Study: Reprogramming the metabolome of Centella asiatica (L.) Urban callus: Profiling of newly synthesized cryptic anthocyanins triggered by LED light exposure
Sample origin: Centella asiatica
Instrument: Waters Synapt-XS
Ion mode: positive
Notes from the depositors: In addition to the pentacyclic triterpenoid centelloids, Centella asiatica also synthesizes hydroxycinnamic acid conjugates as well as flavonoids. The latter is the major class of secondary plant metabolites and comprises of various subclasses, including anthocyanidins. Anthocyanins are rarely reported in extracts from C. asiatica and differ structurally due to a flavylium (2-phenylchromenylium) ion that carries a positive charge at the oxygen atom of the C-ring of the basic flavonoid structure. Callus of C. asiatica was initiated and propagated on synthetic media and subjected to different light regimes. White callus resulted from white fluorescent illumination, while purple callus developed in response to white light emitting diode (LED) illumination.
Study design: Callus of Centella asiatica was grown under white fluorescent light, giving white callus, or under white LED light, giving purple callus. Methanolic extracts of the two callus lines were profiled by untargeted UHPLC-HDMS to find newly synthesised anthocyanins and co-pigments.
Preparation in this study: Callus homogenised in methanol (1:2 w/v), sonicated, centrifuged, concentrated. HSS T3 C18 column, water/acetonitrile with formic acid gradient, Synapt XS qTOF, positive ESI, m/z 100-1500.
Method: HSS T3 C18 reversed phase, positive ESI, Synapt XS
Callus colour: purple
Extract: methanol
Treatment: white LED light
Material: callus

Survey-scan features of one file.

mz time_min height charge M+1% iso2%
282.304 13.07 4.4e2 - - -
300.317 13.08 4.6e2 - - -
367.285 13.10 2.9e2 - - -
242.307 13.10 2.4e2 - - -
342.130 13.10 2.8e2 - - -
367.278 13.10 2.7e2 - - -
229.160 13.12 3.3e2 - - -
206.209 13.12 2.1e2 - - -
194.137 13.12 2.2e2 - - -
224.146 13.13 3.2e2 - - -
414.326 13.13 3.0e2 - - -
174.144 13.13 3.0e2 - - -
224.152 13.16 3.5e2 - - -
199.199 13.16 2.2e2 - - -
297.270 13.16 2.3e2 - - -
351.243 13.17 2.2e2 - - -
280.123 13.17 3.9e2 - - -
225.157 13.17 2.4e2 - - -
158.112 13.17 2.1e2 - - -
318.328 13.17 3.1e2 - - -
166.113 13.18 2.8e2 - - -
230.163 13.18 2.0e2 - - -
170.112 13.20 2.0e2 - - -
158.168 13.21 2.5e2 - - -
158.170 13.21 2.0e2 - - -
187.146 13.22 3.2e2 - - -
248.190 13.22 3.2e2 - - -
248.196 13.23 2.0e2 - - -
354.318 13.23 5.7e2 - - -
337.264 13.23 2.2e2 - - -
319.255 13.24 2.2e2 - - -
359.274 13.26 3.8e2 - - -
297.268 13.27 2.6e2 - - -
229.163 13.27 2.5e2 - - -
282.305 13.27 6.8e2 - - -
224.152 13.27 2.7e2 - - -
311.210 13.28 2.6e2 - - -
342.134 13.28 2.1e2 - - -
224.148 13.28 2.6e2 - - -
311.214 13.29 2.8e2 - - -
187.144 13.29 3.2e2 - - -
199.195 13.30 2.1e2 - - -
354.318 13.31 4.9e2 - - -
225.159 13.31 2.3e2 - - -
242.305 13.32 3.2e2 - - -
166.114 13.32 2.5e2 - - -
337.270 13.32 2.1e2 - - -
342.132 13.32 2.2e2 - - -
242.308 13.32 3.8e2 - - -
224.153 13.34 3.0e2 - - -
449.308 13.34 2.2e2 - - -
158.170 13.35 2.0e2 - - -
280.117 13.36 2.2e2 - - -
330.291 13.37 3.9e2 - - -
224.149 13.37 3.0e2 - - -
337.258 13.37 2.4e2 - - -
230.160 13.37 2.4e2 - - -
335.250 13.37 6.7e2 - - -
295.253 13.37 5.8e2 - - -
199.199 13.37 2.1e2 - - -
277.202 13.38 2.3e2 - - -
319.255 13.38 2.1e2 - - -
297.268 13.38 2.4e2 - - -
449.303 13.39 2.3e2 - - -
330.297 13.39 3.3e2 - - -
187.146 13.40 3.0e2 - - -
248.194 13.41 3.5e2 - - -
351.250 13.42 2.2e2 - - -
301.101 13.42 2.1e2 - - -
354.317 13.43 4.2e2 - - -
449.299 13.43 2.1e2 - - -
284.319 13.44 6.2e2 - - -
359.275 13.44 5.7e2 - - -
343.364 13.44 2.9e2 - - -
229.162 13.45 3.6e2 - - -
319.258 13.46 2.0e2 - - -
337.272 13.47 2.2e2 - - -
207.141 13.47 2.2e2 - - -
297.270 13.48 2.2e2 - - -
304.327 13.49 2.5e2 - - -
199.200 13.49 2.4e2 - - -
359.270 13.50 5.3e2 - - -
280.123 13.50 3.5e2 - - -
319.253 13.50 2.1e2 - - -
297.266 13.51 2.2e2 - - -
194.136 13.52 2.7e2 - - -
187.144 13.52 3.9e2 - - -
575.550 13.52 2.3e2 - - -
471.299 13.52 2.2e2 1 37 -
342.131 13.52 2.1e2 - - -
393.323 13.52 6.0e2 1 33 -
224.150 13.52 3.7e2 - - -
575.560 13.52 2.8e2 - - -
393.319 13.53 6.4e2 - - -
174.141 13.53 2.8e2 - - -
225.154 13.53 2.0e2 - - -
335.245 13.53 2.0e2 - - -
248.190 13.54 2.8e2 - - -
337.265 13.54 2.1e2 - - -
242.304 13.54 2.7e2 - - -
431.289 13.54 2.1e2 - - -
449.308 13.55 3.0e2 - - -
280.120 13.56 2.4e2 - - -
449.299 13.56 2.7e2 - - -
166.113 13.57 2.9e2 - - -
354.317 13.58 5.6e2 - - -
359.276 13.58 3.7e2 1 29 -
280.124 13.59 2.9e2 - - -
295.254 13.59 2.4e2 - - -
171.165 13.60 4.7e2 - - -
335.250 13.60 4.8e2 - - -
267.292 13.60 2.2e2 - - -
225.158 13.60 2.1e2 - - -
449.319 13.60 2.0e2 - - -
342.135 13.61 2.9e2 - - -
575.569 13.61 2.1e2 - - -
170.112 13.61 2.1e2 - - -
319.259 13.61 2.0e2 - - -
199.198 13.61 2.3e2 - - -
158.110 13.62 2.3e2 - - -
449.303 13.62 2.2e2 - - -
268.288 13.64 3.2e2 - - -
423.237 13.64 3.8e2 - - -
230.162 13.65 2.7e2 - - -
225.159 13.66 2.0e2 - - -
280.120 13.67 3.0e2 - - -
319.251 13.67 2.0e2 - - -
457.443 13.68 3.7e2 - - -
248.192 13.69 4.9e2 - - -
297.270 13.69 2.6e2 - - -
354.311 13.70 4.3e2 1 28 -
224.146 13.70 3.0e2 - - -
283.288 13.73 2.8e2 - - -
267.291 13.73 2.0e2 - - -
337.266 13.73 2.4e2 - - -
199.199 13.73 2.4e2 - - -
297.265 13.73 2.1e2 - - -
575.561 13.74 3.5e2 - - -
242.307 13.75 3.0e2 - - -
293.235 13.75 2.1e2 - - -
229.163 13.76 3.3e2 - - -
174.145 13.76 3.6e2 - - -
330.294 13.77 4.5e2 - - -
296.254 13.77 3.3e2 - - -
337.271 13.77 2.4e2 - - -
283.288 13.77 2.1e2 - - -
229.161 13.79 3.2e2 - - -
342.136 13.79 2.3e2 - - -
301.102 13.80 2.0e2 - - -
359.273 13.81 4.8e2 - - -
575.556 13.81 3.2e2 - - -
170.108 13.82 2.3e2 - - -
224.150 13.82 3.3e2 - - -
342.130 13.83 2.4e2 - - -
187.144 13.84 3.8e2 - - -
174.145 13.84 2.9e2 - - -
166.112 13.84 2.9e2 - - -
354.317 13.87 5.1e2 - - -
295.254 13.87 2.5e2 - - -
225.159 13.87 2.1e2 - - -
288.280 13.87 3.4e2 - - -
337.272 13.87 2.2e2 - - -
229.163 13.88 3.1e2 - - -
359.269 13.89 4.2e2 1 31 -
206.160 13.89 2.1e2 - - -
199.194 13.89 2.1e2 - - -
242.144 13.89 6.8e2 - - -
337.265 13.90 2.8e2 - - -
170.113 13.90 2.6e2 - - -
248.193 13.90 4.3e2 - - -
575.558 13.90 3.5e2 - - -
242.303 13.90 2.7e2 - - -
283.287 13.90 2.5e2 - - -
194.135 13.90 2.1e2 - - -
319.252 13.91 2.5e2 - - -
575.547 13.92 3.0e2 - - -
295.254 13.92 4.6e2 - - -
360.285 13.94 2.2e2 - - -
207.147 13.94 2.0e2 - - -
359.274 13.94 5.4e2 - - -
249.207 13.94 3.1e2 - - -
227.222 13.94 2.7e2 - - -
242.308 13.94 2.2e2 - - -
337.263 13.95 2.2e2 - - -
225.156 13.95 2.0e2 - - -
199.200 13.96 2.6e2 - - -
297.275 13.96 2.1e2 - - -
319.250 13.96 2.1e2 - - -
165.130 13.97 4.5e2 - - -
575.553 13.97 3.8e2 - - -
283.290 13.97 2.4e2 - - -
166.114 13.98 2.6e2 - - -
284.357 13.99 2.7e2 - - -
242.308 14.02 2.3e2 - - -
194.138 14.02 2.0e2 - - -
187.147 14.02 3.0e2 - - -
612.428 14.02 2.2e2 - - -
280.125 14.03 3.0e2 - - -
333.234 14.03 2.1e2 - - -
612.439 14.03 2.0e2 1 45 -
311.252 14.04 5.2e2 - - -
166.110 14.04 2.8e2 - - -
342.136 14.04 2.4e2 - - -
297.264 14.04 2.1e2 - - -
333.241 14.05 2.1e2 - - -
337.267 14.05 2.5e2 - - -
656.457 14.05 2.3e2 - - -
158.168 14.05 2.2e2 - - -
230.164 14.05 2.5e2 - - -
194.136 14.05 2.5e2 - - -
700.499 14.06 2.2e2 - - -
280.121 14.06 2.4e2 - - -
242.312 14.07 2.4e2 - - -
267.289 14.07 2.0e2 - - -
230.160 14.08 2.6e2 - - -
283.292 14.08 2.6e2 - - -
788.555 14.08 2.1e2 1 37 -
166.114 14.08 3.4e2 - - -
575.546 14.08 2.9e2 - - -
335.242 14.08 2.4e2 - - -
280.125 14.08 2.7e2 - - -
541.319 14.09 2.8e2 1 52 -
332.310 14.09 4.6e2 1 29 -
355.301 14.09 3.4e2 - - -
342.132 14.09 2.7e2 - - -
541.308 14.10 3.9e2 - - -
281.272 14.10 2.9e2 - - -
283.288 14.10 2.6e2 - - -
224.149 14.11 3.1e2 - - -
360.282 14.11 2.6e2 - - -
359.273 14.11 5.4e2 - - -
267.288 14.12 2.5e2 - - -
319.253 14.13 2.3e2 - - -
224.145 14.13 2.0e2 - - -
354.315 14.13 6.3e2 - - -
342.131 14.14 2.3e2 - - -
450.343 14.16 3.3e2 - - -
456.306 14.16 3.6e2 - - -
333.231 14.16 3.2e2 - - -
333.237 14.16 3.0e2 - - -
337.260 14.16 2.0e2 - - -
355.321 14.16 3.3e2 - - -
224.149 14.17 2.5e2 - - -
194.134 14.17 2.4e2 - - -
217.124 14.17 2.0e2 - - -
575.556 14.17 5.5e2 - - -
355.314 14.17 3.9e2 1 19 -
337.266 14.17 2.5e2 1 35 -
702.429 14.17 2.4e2 1 28 -
702.459 14.18 2.2e2 - - -
337.298 14.18 2.1e2 - - -
421.368 14.19 2.6e2 - - -
199.200 14.19 2.4e2 - - -
267.293 14.19 2.8e2 - - -
358.402 14.20 3.6e2 - - -
283.291 14.20 2.6e2 - - -
530.413 14.20 3.7e2 - - -
224.151 14.20 3.6e2 - - -
199.196 14.21 2.4e2 - - -
508.432 14.21 4.0e2 - - -
563.297 14.21 4.0e2 1 30 -
280.123 14.21 3.3e2 - - -
354.318 14.21 5.5e2 - - -
575.566 14.22 4.2e2 - - -
337.268 14.22 3.0e2 - - -
342.134 14.23 3.1e2 - - -
277.242 14.23 3.1e2 - - -
199.201 14.23 2.7e2 - - -
170.112 14.24 2.7e2 - - -
576.556 14.24 2.7e2 1 35 -
479.335 14.24 2.3e2 - - -
709.549 14.25 2.7e2 - - -
337.260 14.25 2.3e2 - - -
283.290 14.25 2.3e2 - - -
301.103 14.25 2.2e2 - - -
354.317 14.26 5.5e2 - - -
225.154 14.26 2.4e2 - - -
187.144 14.26 3.5e2 - - -
174.145 14.26 3.2e2 - - -
478.332 14.27 2.7e2 - - -
297.270 14.27 2.7e2 - - -
206.159 14.27 2.1e2 - - -
229.160 14.27 2.7e2 - - -
575.557 14.28 5.0e2 - - -
355.322 14.28 2.3e2 - - -
301.097 14.28 2.6e2 - - -
337.265 14.28 2.4e2 - - -
267.296 14.28 2.2e2 - - -
158.112 14.28 2.1e2 - - -
342.131 14.29 3.3e2 1 22 -
242.306 14.29 2.6e2 - - -
171.166 14.29 3.6e2 - - -
230.161 14.29 3.0e2 - - -
319.249 14.31 2.5e2 - - -
171.164 14.31 4.3e2 - - -
225.154 14.31 2.3e2 - - -
541.316 14.31 5.2e2 1 25 -
267.292 14.31 3.2e2 - - -
536.363 14.31 3.0e2 - - -
337.265 14.31 2.9e2 - - -
536.348 14.31 2.6e2 1 51 -
319.258 14.31 2.4e2 - - -
280.127 14.32 2.7e2 - - -
360.273 14.34 2.0e2 - - -
297.271 14.35 2.7e2 - - -
217.126 14.35 2.0e2 - - -
207.143 14.35 2.0e2 - - -
576.552 14.37 2.5e2 - - -
166.113 14.37 3.7e2 - - -
575.562 14.37 4.8e2 - - -
521.399 14.37 4.5e2 - - -
230.164 14.37 2.5e2 - - -
337.269 14.37 2.3e2 - - -
225.156 14.37 2.2e2 - - -
224.151 14.38 3.2e2 - - -
199.199 14.38 3.2e2 - - -
542.373 14.38 3.1e2 - - -
297.267 14.39 2.4e2 - - -
478.332 14.40 2.4e2 1 44 -
242.311 14.40 2.3e2 - - -
430.427 14.40 6.5e2 1 26 -
319.255 14.40 2.7e2 - - -
537.357 14.40 2.0e2 - - -
242.306 14.41 2.4e2 - - -
267.289 14.41 2.6e2 - - -
281.269 14.41 2.4e2 - - -
230.161 14.42 2.8e2 - - -
267.294 14.43 3.0e2 - - -
194.135 14.43 2.2e2 - - -
360.281 14.43 2.1e2 - - -
337.263 14.44 2.2e2 - - -
297.265 14.44 2.5e2 - - -
342.133 14.45 3.0e2 - - -
293.239 14.45 4.7e2 - - -
311.249 14.46 3.6e2 - - -
166.115 14.47 4.5e2 - - -
267.294 14.47 2.8e2 - - -
225.153 14.47 2.0e2 - - -
242.303 14.47 2.3e2 - - -
709.542 14.48 3.6e2 - - -
229.163 14.48 3.3e2 - - -
170.113 14.48 2.1e2 - - -
301.099 14.48 2.0e2 - - -
319.249 14.49 2.6e2 - - -
576.544 14.49 2.5e2 - - -
241.199 14.50 3.2e2 - - -
224.147 14.50 2.7e2 - - -
219.215 14.50 2.4e2 - - -
337.264 14.50 2.4e2 - - -
206.159 14.51 2.4e2 - - -
281.272 14.52 2.3e2 - - -
170.110 14.52 2.2e2 - - -
315.220 14.52 2.1e2 - - -
280.121 14.52 3.5e2 - - -
452.357 14.52 2.6e2 - - -
296.325 14.52 2.3e2 - - -
225.156 14.52 2.2e2 - - -
293.237 14.53 5.8e2 - - -
342.135 14.53 3.1e2 - - -
399.395 14.53 5.0e2 1 44 -
539.369 14.53 2.7e2 - - -
576.556 14.53 2.4e2 - - -
521.396 14.54 4.0e2 - - -
224.151 14.54 2.7e2 - - -
709.538 14.54 3.0e2 - - -
521.384 14.55 3.4e2 - - -
170.114 14.55 2.2e2 - - -
199.200 14.56 2.3e2 - - -
576.565 14.56 2.9e2 - - -
174.142 14.57 3.3e2 - - -
230.163 14.57 3.1e2 - - -
576.565 14.57 2.9e2 - - -
283.291 14.57 2.0e2 - - -
354.317 14.58 6.4e2 1 24 -
337.268 14.58 2.4e2 - - -
171.166 14.59 4.5e2 - - -
342.136 14.59 2.6e2 - - -
301.097 14.59 2.5e2 - - -
267.292 14.60 2.5e2 - - -
224.147 14.60 2.4e2 - - -
217.126 14.60 2.4e2 - - -
327.107 14.60 4.9e2 - - -
171.164 14.60 3.7e2 - - -
342.131 14.61 3.1e2 - - -
242.306 14.61 2.9e2 - - -
297.266 14.62 2.5e2 - - -
174.144 14.63 3.4e2 - - -
337.263 14.63 2.2e2 - - -
158.109 14.63 2.2e2 - - -
158.167 14.63 2.0e2 - - -
281.270 14.63 2.7e2 - - -
283.291 14.63 2.1e2 - - -
576.557 14.64 3.3e2 - - -
709.542 14.64 3.8e2 - - -
576.571 14.64 2.7e2 1 44 -
194.137 14.64 2.3e2 - - -
199.203 14.64 2.0e2 - - -
225.158 14.65 2.5e2 - - -
543.340 14.66 2.3e2 - - -
283.293 14.66 2.2e2 - - -
